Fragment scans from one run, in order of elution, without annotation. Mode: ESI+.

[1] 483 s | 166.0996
       m/z  Intensity
---------------------
    83.059          3
    84.085          5
    96.093          4
   108.052          3
   123.068          3
   123.090          2
   124.086         76
   125.083         16
   126.082          6
   148.087          3
   148.116          2
   149.072          3
   166.097        100

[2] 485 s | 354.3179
       m/z  Intensity
---------------------
    82.933         22
   131.059         16
   135.122         22
   138.064         14
   147.113         19
   151.145         18
   176.136         18
   188.083         22
   197.082         16
   204.898         16
   220.197         17
   231.061         17
   300.002         20
   313.298         16
   331.302        100
   336.178         26
   352.240         21
   354.320         32

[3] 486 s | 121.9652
       m/z  Intensity
---------------------
   105.070          6
   120.030          9
   121.965        100

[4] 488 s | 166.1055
       m/z  Intensity
---------------------
    83.061          2
    85.051          3
    99.054          3
   106.121          3
   108.044          3
   123.090          6
   124.087        100
   125.086         15
   126.075          2
   147.838          4
   148.087         11
   149.072          4
   149.087          4
   150.059          3

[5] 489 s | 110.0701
       m/z  Intensity
---------------------
    78.993          5
    83.061          6
    88.003          5
    97.011         31
   100.012          9
   106.018         26
   110.072        100

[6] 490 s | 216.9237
       m/z  Intensity
---------------------
    80.948        100
    90.960         33
    90.978         40
    93.070         42
   108.043         31
   120.080         37
   124.094         45
   135.055         40
   141.049         39
   159.049         39
   172.137         31
   175.095         34
   177.114         42
   198.084         27

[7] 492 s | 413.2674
       m/z  Intensity
---------------------
   101.068          5
   102.074          3
   115.073          4
   132.985          4
   142.896          4
   168.038          5
   181.041          5
   197.068          6
   259.153          4
   268.021          5
   280.055          4
   301.155          5
   311.191          5
   322.179          4
   341.100          4
   369.227          4
   377.308          3
   413.272        100

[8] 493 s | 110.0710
       m/z  Intensity
---------------------
    88.006         11
    92.048          7
   106.015          7
   110.070        100

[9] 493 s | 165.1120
       m/z  Intensity
---------------------
    83.062          4
    85.075          7
   106.924          5
   107.058          5
   109.039          3
   117.871          6
   122.055          4
   124.087        100
   125.067          5
   125.080          8
   127.091          4
   133.976          4
   148.087         12
   165.111         33

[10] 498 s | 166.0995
       m/z  Intensity
---------------------
    83.059          3
    84.046          6
   109.065          3
   110.066          3
   121.076          3
   124.026          5
   124.088         80
   125.086         17
   126.087          9
   143.015          5
   148.082          4
   149.106          4
   150.070          7
   166.098        100

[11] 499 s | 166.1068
       m/z  Intensity
---------------------
    83.936          2
    84.048          3
   107.062          9
   120.082          3
   123.098          4
   124.087        100
   125.070          7
   125.087         11
   148.086         16
   149.071          5
   150.066          4

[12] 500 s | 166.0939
       m/z  Intensity
---------------------
    81.040          2
    84.044          5
   104.050          3
   107.045          2
   107.061          7
   109.002          2
   120.965          3
   123.091          2
   124.088        100
   125.020          3
   125.083         17
   141.981          2
   148.083          3
   149.082         14
   150.057          5

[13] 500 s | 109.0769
       m/z  Intensity
---------------------
    86.031         12
   109.077        100

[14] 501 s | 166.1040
       m/z  Intensity
---------------------
    83.061          4
    84.047         12
    85.078          3
    97.075          3
   110.058          3
   120.046          4
   120.082          3
   123.094          3
   124.044          3
   124.087        100
   125.086         14
   126.082          4
   129.943          3
   148.086          7
   149.023          4
   149.093          7
   149.829          4
   150.070          3

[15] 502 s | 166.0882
       m/z  Intensity
---------------------
    82.055          3
    83.060          2
   107.059          3
   124.087        100
   125.055          2
   125.084          7
   148.085         11

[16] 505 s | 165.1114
       m/z  Intensity
---------------------
    83.060          4
    85.042          5
   107.059         18
   107.088          3
   122.069          4
   123.082          3
   124.089        100
   125.071         12
   125.092          4
   125.108          7
   126.080          8
   138.986          7
   147.094          3
   148.087         10
   150.057          4
   165.115         52

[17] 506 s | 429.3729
       m/z  Intensity
---------------------
    90.977         12
   113.061          6
   133.104          9
   149.135          7
   157.107          6
   180.915          6
   189.130         12
   190.900          6
   217.188          7
   225.162          6
   226.951         29
   230.989          8
   233.024          6
   311.141          6
   362.933          6
   409.756          7
   427.309         62
   429.378        100

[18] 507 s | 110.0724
       m/z  Intensity
---------------------
    88.008         26
    96.008          7
    97.014         40
    98.016          6
   106.015         17
   110.073        100

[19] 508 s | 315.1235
       m/z  Intensity
---------------------
   105.035         14
   114.095          5
   149.061        100
   150.062          7
   157.136          4
   168.035          4
   189.010          5
   190.021          5
   209.124          6
   216.134          4
   268.159          4
   271.072          4
   272.187          6
   297.192          5
   297.221          5
   308.906          4
   313.197          6
   313.265         10

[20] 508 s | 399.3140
       m/z  Intensity
---------------------
    80.947          5
    85.030          7
    95.037          5
   101.100          6
   118.075          8
   135.002          9
   211.051          6
   225.099          5
   233.020          5
   233.911          7
   251.120          5
   331.964          8
   346.974          7
   377.995         11
   393.982          6
   397.263         11
   397.298         14
   399.308        100

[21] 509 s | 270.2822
       m/z  Intensity
---------------------
   124.087          9
   135.003          7
   141.093          8
   147.011          7
   186.103         10
   191.144          7
   202.071          6
   213.109          5
   225.109          6
   230.140         21
   230.170          8
   231.127          7
   231.147          8
   239.113          7
   242.116          7
   243.131          5
   268.764          8
   270.281        100

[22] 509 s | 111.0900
       m/z  Intensity
---------------------
    83.996         13
    88.003          9
    94.068         11
    97.011         69
    98.002         49
   106.017        100
   107.012         17
   111.089        100

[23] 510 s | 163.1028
       m/z  Intensity
---------------------
   105.033        100
   107.059         57
   117.978         51
   122.071         83
   123.078         57
   125.087         51
   133.979         54
   148.076         57
   148.094         86
   160.802         51

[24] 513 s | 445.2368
       m/z  Intensity
---------------------
   143.110         11
   170.031          8
   179.102         14
   184.891          8
   190.015          8
   197.074         12
   215.142         10
   216.917         10
   218.928          9
   235.968          9
   250.809          8
   259.031         12
   296.165         11
   399.249          9
   400.230         10
   443.303         17
   443.340         48
   445.234        100

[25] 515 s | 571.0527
       m/z  Intensity
---------------------
   117.090         10
   214.116          9
   255.160         13
   264.272         10
   273.019          9
   294.297          9
   302.212         10
   303.711         10
   305.882         18
   306.204         10
   312.334         12
   336.913         10
   346.785         12
   380.772         11
   551.710         13
   568.570         11
   569.229         10
   571.053        100

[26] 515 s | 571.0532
       m/z  Intensity
---------------------
   117.089         11
   153.096          5
   183.224          5
   200.959          5
   247.828         11
   330.195          4
   337.104          8
   338.106          9
   384.032          4
   513.306          4
   518.577          6
   538.953          4
   553.429          5
   554.398          5
   567.858          6
   569.329          5
   569.405          5
   571.055        100

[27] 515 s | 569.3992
       m/z  Intensity
---------------------
   117.088         75
   126.017         33
   175.128         63
   186.121         79
   211.085         36
   215.147         35
   226.952        100
   227.954         36
   235.164         43
   253.934         33
   284.805         47
   291.171         34
   302.144         45
   331.225         39
   337.059         34
   561.346         31
   564.072         40
   566.536         36

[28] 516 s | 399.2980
       m/z  Intensity
---------------------
   115.965         89
   117.981         46
   140.071         44
   153.089         49
   161.016         47
   177.087         44
   179.071         51
   181.962         42
   184.898         67
   211.090         51
   216.926         63
   243.941         51
   284.816         44
   368.003         49
   377.004         68
   378.002        100
   397.183         44
   397.291         88

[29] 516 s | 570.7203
       m/z  Intensity
---------------------
    81.034          8
   148.986          5
   157.103          4
   175.133          8
   176.137          6
   215.143          7
   217.206          6
   229.192          4
   247.835          4
   273.185          5
   337.104          6
   346.788          5
   409.256          5
   437.210          4
   553.448          5
   567.362          5
   568.567          7
   570.719        100

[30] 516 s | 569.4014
       m/z  Intensity
---------------------
   117.090         87
   172.004         40
   175.134         40
   186.121         54
   193.084         42
   226.950         69
   233.172         39
   244.166         46
   247.824         62
   267.193         38
   282.276         49
   337.105        100
   388.854         40
   401.302         44
   437.791         46
   444.171         36
   567.354         43
   567.864         54

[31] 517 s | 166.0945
       m/z  Intensity
---------------------
    84.040          3
   107.057          4
   122.075          3
   124.086        100
   125.079         15
   125.103          5
   148.084          5
   166.097         96

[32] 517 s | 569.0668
       m/z  Intensity
---------------------
    81.031         33
    87.045         39
   117.093        100
   175.138         36
   186.122         47
   200.968         29
   233.180         35
   244.162         92
   273.192         55
   291.203         29
   294.939         35
   300.805         30
   313.198         32
   337.105         32
   432.888         29
   487.324         37
   566.384         46
   566.584         34

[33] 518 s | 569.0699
       m/z  Intensity
---------------------
   117.091         64
   123.043         69
   157.064         44
   175.134         88
   186.121         94
   267.171         40
   273.184         79
   282.277         75
   291.216         43
   342.219         43
   362.931        100
   363.012         55
   401.318         54
   407.315         40
   429.276         44
   438.206         50
   467.313         44
   567.328         57

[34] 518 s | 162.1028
       m/z  Intensity
---------------------
   105.035         16
   117.981         10
   129.048         19
   147.059         15
   162.103        100

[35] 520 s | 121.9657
       m/z  Intensity
---------------------
    81.048          4
    82.069          3
   103.954          3
   107.059          3
   116.978          3
   121.966        100

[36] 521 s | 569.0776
       m/z  Intensity
---------------------
   175.132         67
   184.892         74
   186.117         53
   226.954         64
   233.178         84
   290.136         44
   310.309         65
   311.304         43
   331.201         52
   337.104         88
   362.799         43
   362.920         57
   371.229         57
   562.693         44
   565.528         48
   566.374         60
   566.570        100
   567.258         62

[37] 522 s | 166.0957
       m/z  Intensity
---------------------
    79.055          2
    81.045          3
    83.061          9
    95.046          3
   122.060          2
   122.079          2
   123.091          2
   124.045          2
   124.087         94
   125.078         15
   133.063          2
   139.090          3
   148.089         10
   149.081          9
   151.084          2
   166.098        100

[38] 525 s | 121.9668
       m/z  Intensity
---------------------
    98.951          3
   107.061          6
   121.966        100

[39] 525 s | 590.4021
       m/z  Intensity
---------------------
    81.031         13
    87.045          6
   117.092         14
   157.100          7
   175.132         10
   186.122         14
   215.148          5
   233.170          6
   244.172          6
   273.186          8
   337.107          9
   371.245         10
   431.902          6
   587.429          6
   587.547        100
   588.397         12
   588.557         43
   590.400         70

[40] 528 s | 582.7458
       m/z  Intensity
---------------------
    87.044         56
    90.978         65
   117.089        100
   175.131         48
   186.122         48
   215.148         74
   234.184         44
   244.168         49
   263.946         41
   282.257         40
   299.133         48
   350.232         44
   393.978         49
   429.288         44
   448.301         43
   475.999         44
   579.380         61
   580.456         46

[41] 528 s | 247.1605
       m/z  Intensity
---------------------
   119.059          4
   123.055          5
   124.087        100
   125.057          4
   125.089          7
   133.976          3
   136.090          3
   138.093          5
   140.087          6
   147.078          4
   148.086          9
   161.080          4
   165.114          3
   177.087          4
   188.099          7
   189.113          3
   195.150          4
   204.973          3

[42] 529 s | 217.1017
       m/z  Intensity
---------------------
    80.949         11
    87.980          6
    90.969         10
   118.046          6
   134.066          8
   147.091          5
   159.055          4
   159.095          4
   160.085          4
   172.085          3
   175.099         11
   177.071          5
   177.115          5
   189.116          4
   201.107          5
   215.123          5
   217.106        100

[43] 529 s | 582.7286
       m/z  Intensity
---------------------
    81.029         47
    87.044        100
   117.090         81
   157.093         39
   175.132         88
   184.887         51
   186.123         43
   215.147         62
   221.142         45
   233.176         36
   263.957         40
   280.264         58
   306.204         50
   310.833         45
   337.104         82
   467.914         38
   488.335         35
   524.952         37

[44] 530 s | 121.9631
       m/z  Intensity
---------------------
    82.066          4
    95.061          3
   121.965        100

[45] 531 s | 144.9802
       m/z  Intensity
---------------------
   121.966        100
   123.965          5
   131.960         10
   144.982         29

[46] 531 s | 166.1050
       m/z  Intensity
---------------------
    83.060          8
    84.046          2
    84.114          4
   107.061          6
   124.086        100
   125.085         12
   138.101          3
   148.089         11
   149.081          4

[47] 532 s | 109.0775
       m/z  Intensity
---------------------
    93.042          6
    98.951         11
   109.075        100

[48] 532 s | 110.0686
       m/z  Intensity
---------------------
    97.011         18
   106.012          7
   110.071        100

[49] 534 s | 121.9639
       m/z  Intensity
---------------------
    83.060          4
    96.043          3
   121.966        100

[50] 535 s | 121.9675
       m/z  Intensity
---------------------
   103.956          2
   114.977          2
   121.965        100

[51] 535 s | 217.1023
       m/z  Intensity
---------------------
    80.947         16
    82.942          8
    90.976         10
   133.076          4
   158.101          5
   159.059          7
   160.043          5
   175.028          4
   175.072          4
   176.106          7
   189.105          4
   214.989          7
   217.105        100

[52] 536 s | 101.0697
       m/z  Intensity
---------------------
    83.087          2
    89.003          2
   101.071        100

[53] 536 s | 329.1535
       m/z  Intensity
---------------------
    84.056          9
    90.976         13
   116.028          9
   122.068          6
   124.083          8
   148.085          6
   149.061         28
   165.112          6
   182.051          6
   184.889          8
   207.124         24
   271.114          7
   283.155         11
   284.977          8
   289.154          6
   311.186          7
   327.275          7
   329.154        100

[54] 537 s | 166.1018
       m/z  Intensity
---------------------
    81.043          8
    82.074          2
    85.044          3
    86.061          2
   107.060          5
   108.044          2
   123.095          2
   124.087        100
   125.085         10
   126.106          2
   140.084          2
   148.084          4
   149.089          7

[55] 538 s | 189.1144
       m/z  Intensity
---------------------
    87.976          6
   104.010          7
   104.044          6
   120.959          5
   121.976          8
   125.034          8
   130.025          5
   134.068          6
   135.089         12
   147.018          7
   148.090         10
   164.987         12
   165.941          6
   172.012          7
   172.036          7
   173.038          9
   175.100          6
   189.114        100

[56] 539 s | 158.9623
       m/z  Intensity
---------------------
    90.976        100
   124.117          6
   135.972          9
   146.082          5

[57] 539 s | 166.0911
       m/z  Intensity
---------------------
    80.948          2
    83.061          8
    84.077          2
   107.062          6
   108.054          2
   120.082          2
   123.090          6
   124.087        100
   125.070          9
   126.099          3
   147.089          2
   148.086          9
   149.082          5
   150.062          2

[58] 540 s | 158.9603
       m/z  Intensity
---------------------
    90.977        100
    91.984          7
   105.033         11
   144.053          6
   158.963         15

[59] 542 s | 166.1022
       m/z  Intensity
---------------------
    80.944          2
    82.028          4
    83.060          4
   107.057          5
   112.083          3
   123.076          2
   124.086        100
   125.073          8
   125.087         11
   148.089          6
   150.101          3

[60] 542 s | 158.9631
       m/z  Intensity
---------------------
    90.976        100
   117.959          5
   131.075          9
   140.138          4
   143.053         12

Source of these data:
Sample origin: Homo sapiens
Mass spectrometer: impact
Method: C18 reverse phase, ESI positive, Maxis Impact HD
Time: day 12
Material: feces
Extract: ethanol-water (9:1)
Clinical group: healthy
Data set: Malawi Legume Study
Keywords: Stool, metabolomics
